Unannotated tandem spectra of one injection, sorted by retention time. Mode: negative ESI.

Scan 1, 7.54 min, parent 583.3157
m/e:
583.3167 323.2327
rel. int.:
100 6

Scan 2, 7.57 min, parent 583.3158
m/e:
583.3145
rel. int.:
100

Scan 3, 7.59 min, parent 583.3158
m/e:
583.3159 301.2153 299.0404
rel. int.:
100 8 9

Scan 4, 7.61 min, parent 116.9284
m/e:
116.9284
rel. int.:
100

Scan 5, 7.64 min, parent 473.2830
m/e:
473.3198 473.2800
rel. int.:
18 100

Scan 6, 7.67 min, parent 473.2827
m/e:
473.3023 473.2841
rel. int.:
26 100

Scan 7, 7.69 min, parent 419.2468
m/e:
282.2550 281.2489
rel. int.:
16 100

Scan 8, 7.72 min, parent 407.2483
m/e:
390.2584 389.2567 270.2494 269.2460
rel. int.:
22 63 17 100

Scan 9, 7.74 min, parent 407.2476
m/e:
407.2446 391.2596 390.2601 389.2530 270.2491 269.2498
rel. int.:
13 12 27 62 17 100

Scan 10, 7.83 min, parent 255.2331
m/e:
255.2341
rel. int.:
100

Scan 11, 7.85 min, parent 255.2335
m/e:
255.2333
rel. int.:
100

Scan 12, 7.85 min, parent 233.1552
m/e:
233.1548
rel. int.:
100

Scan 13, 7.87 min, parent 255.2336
m/e:
255.2326
rel. int.:
100

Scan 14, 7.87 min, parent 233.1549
m/e:
233.1550 154.9487
rel. int.:
100 12

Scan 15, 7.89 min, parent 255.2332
m/e:
255.2331 154.9462
rel. int.:
100 7

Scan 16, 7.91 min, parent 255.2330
m/e:
255.2338
rel. int.:
100

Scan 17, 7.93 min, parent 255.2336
m/e:
255.2340 131.0049
rel. int.:
100 10

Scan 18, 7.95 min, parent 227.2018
m/e:
227.2024 151.7191
rel. int.:
100 16

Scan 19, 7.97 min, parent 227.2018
m/e:
227.2022 188.9415
rel. int.:
100 7

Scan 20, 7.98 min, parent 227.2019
m/e:
227.2021
rel. int.:
100

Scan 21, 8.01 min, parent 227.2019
m/e:
227.2024
rel. int.:
100

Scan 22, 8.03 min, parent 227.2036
m/e:
227.2021 122.9686
rel. int.:
100 10

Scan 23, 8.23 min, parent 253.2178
m/e:
253.2199
rel. int.:
100

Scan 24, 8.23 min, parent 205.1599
m/e:
205.1609
rel. int.:
100

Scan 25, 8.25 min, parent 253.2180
m/e:
253.2185
rel. int.:
100

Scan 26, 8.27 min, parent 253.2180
m/e:
253.2169
rel. int.:
100

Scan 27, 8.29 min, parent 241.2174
m/e:
241.2162
rel. int.:
100

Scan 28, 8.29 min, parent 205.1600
m/e:
205.1599 189.1294
rel. int.:
100 4

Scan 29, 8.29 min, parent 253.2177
m/e:
253.2182
rel. int.:
100

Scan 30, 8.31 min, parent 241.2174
m/e:
241.2160 222.0716
rel. int.:
100 16

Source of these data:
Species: Asparagopsis taxiformis
Mass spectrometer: Bruker timsTOF
Preparation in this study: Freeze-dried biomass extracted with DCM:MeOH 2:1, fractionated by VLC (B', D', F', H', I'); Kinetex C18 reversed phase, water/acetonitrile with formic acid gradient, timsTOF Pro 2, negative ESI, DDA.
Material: gametophyte thalli
Sampling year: 2022
Time: Fall
Run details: sample source: sample; site: Shikmona
Data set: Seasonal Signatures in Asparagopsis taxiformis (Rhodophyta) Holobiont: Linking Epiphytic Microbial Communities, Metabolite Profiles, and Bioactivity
